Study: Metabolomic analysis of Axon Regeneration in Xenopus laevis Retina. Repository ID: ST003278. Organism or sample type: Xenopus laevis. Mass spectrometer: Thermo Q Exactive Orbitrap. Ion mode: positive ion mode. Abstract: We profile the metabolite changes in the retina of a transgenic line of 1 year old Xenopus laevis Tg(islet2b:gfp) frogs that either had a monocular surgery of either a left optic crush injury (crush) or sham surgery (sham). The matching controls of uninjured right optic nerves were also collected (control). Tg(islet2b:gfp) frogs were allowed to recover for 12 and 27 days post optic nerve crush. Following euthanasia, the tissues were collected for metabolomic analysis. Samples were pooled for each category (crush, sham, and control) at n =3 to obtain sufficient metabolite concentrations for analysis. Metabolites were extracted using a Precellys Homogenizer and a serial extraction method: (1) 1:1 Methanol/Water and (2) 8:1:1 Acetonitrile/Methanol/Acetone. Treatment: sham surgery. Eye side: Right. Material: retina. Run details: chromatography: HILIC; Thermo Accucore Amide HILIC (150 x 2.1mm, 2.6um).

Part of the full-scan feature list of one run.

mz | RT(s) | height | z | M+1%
108.068 | 203 | 9.9e4 | - | -
223.173 | 203 | 7.9e4 | - | -
790.536 | 204 | 5.4e5 | - | -
226.158 | 204 | 2.4e5 | - | -
812.520 | 204 | 2.1e5 | 1 | 55
139.052 | 204 | 9.7e4 | - | -
92.946 | 207 | 8.6e4 | - | -
295.065 | 208 | 1.1e5 | - | -
200.054 | 210 | 3.9e5 | - | -
137.043 | 210 | 3.0e5 | - | -
195.098 | 210 | 1.7e5 | - | -
67.030 | 212 | 1.8e5 | - | -
81.047 | 212 | 9.6e4 | - | -
460.268 | 214 | 7.6e5 | 1 | 25
96.056 | 214 | 4.0e5 | - | -
591.936 | 214 | 1.8e5 | - | -
215.983 | 214 | 1.2e5 | - | -
110.096 | 214 | 7.9e4 | - | -
83.050 | 214 | 7.4e4 | - | -
233.164 | 216 | 7.7e4 | - | -
199.001 | 217 | 6.0e5 | - | -
554.904 | 217 | 4.9e5 | - | -
328.138 | 217 | 3.7e5 | - | -
540.888 | 217 | 3.1e5 | - | -
367.283 | 217 | 2.8e5 | - | -
203.995 | 217 | 2.7e5 | - | -
196.003 | 217 | 2.7e5 | - | -
200.996 | 217 | 2.3e5 | - | -
298.128 | 217 | 1.9e5 | - | -
240.027 | 217 | 1.5e5 | - | -
571.930 | 217 | 1.5e5 | - | -
578.904 | 218 | 6.1e5 | - | -
206.082 | 218 | 5.7e5 | - | -
488.357 | 218 | 5.5e5 | - | -
88.112 | 218 | 5.3e5 | - | -
564.888 | 218 | 5.3e5 | - | -
432.237 | 218 | 5.1e5 | - | -
576.409 | 218 | 5.0e5 | 1 | 31
532.383 | 218 | 4.8e5 | 1 | 37
522.318 | 218 | 4.7e5 | - | -
444.331 | 218 | 4.6e5 | - | -
566.344 | 218 | 4.4e5 | 1 | 29
393.285 | 218 | 4.3e5 | - | -
239.148 | 218 | 4.3e5 | - | -
610.370 | 218 | 4.0e5 | - | -
478.292 | 218 | 3.9e5 | - | -
599.388 | 218 | 3.9e5 | - | -
180.058 | 218 | 3.6e5 | - | -
353.144 | 218 | 3.5e5 | - | -
173.107 | 218 | 3.5e5 | - | -
217.104 | 218 | 3.4e5 | - | -
305.156 | 218 | 3.3e5 | - | -
261.130 | 218 | 3.3e5 | - | -
654.396 | 218 | 3.1e5 | - | -
146.980 | 218 | 2.9e5 | - | -
574.909 | 218 | 2.9e5 | - | -
179.063 | 218 | 2.8e5 | - | -
79.990 | 218 | 2.7e5 | - | -
263.088 | 218 | 2.7e5 | - | -
220.205 | 218 | 2.5e5 | - | -
421.316 | 218 | 2.5e5 | - | -
400.304 | 218 | 2.5e5 | - | -
166.086 | 218 | 2.3e5 | - | -
399.249 | 218 | 2.2e5 | - | -
708.487 | 218 | 2.2e5 | - | -
452.320 | 218 | 2.1e5 | - | -
698.422 | 218 | 2.0e5 | - | -
167.154 | 218 | 1.8e5 | - | -
483.164 | 218 | 1.8e5 | - | -
134.079 | 218 | 1.6e5 | - | -
557.178 | 218 | 1.5e5 | - | -
299.349 | 218 | 1.5e5 | - | -
206.190 | 218 | 1.5e5 | - | -
608.383 | 218 | 1.3e5 | - | -
368.287 | 218 | 1.2e5 | - | -
277.113 | 218 | 1.1e5 | - | -
291.215 | 218 | 1.1e5 | - | -
101.107 | 218 | 1.1e5 | - | -
742.448 | 218 | 1.1e5 | - | -
390.239 | 218 | 1.0e5 | - | -
289.292 | 218 | 9.3e4 | - | -
114.111 | 218 | 8.8e4 | - | -
252.019 | 218 | 8.5e4 | - | -
656.392 | 218 | 8.3e4 | - | -
240.143 | 218 | 8.1e4 | - | -
115.087 | 218 | 6.9e4 | - | -
906.598 | 220 | 5.4e5 | 1 | 58
87.056 | 220 | 3.0e5 | - | -
273.188 | 220 | 2.7e5 | - | -
909.617 | 221 | 1.9e5 | - | -
91.054 | 222 | 1.2e5 | - | -
273.083 | 223 | 7.3e5 | 1 | 12
428.372 | 223 | 4.8e5 | 1 | 29
378.197 | 223 | 2.4e5 | - | -
284.340 | 223 | 2.3e5 | - | -
564.357 | 223 | 2.0e5 | - | -
866.567 | 223 | 2.0e5 | 1 | 54
762.504 | 223 | 1.4e5 | - | -
89.617 | 223 | 1.3e5 | - | -
812.520 | 223 | 1.3e5 | - | -
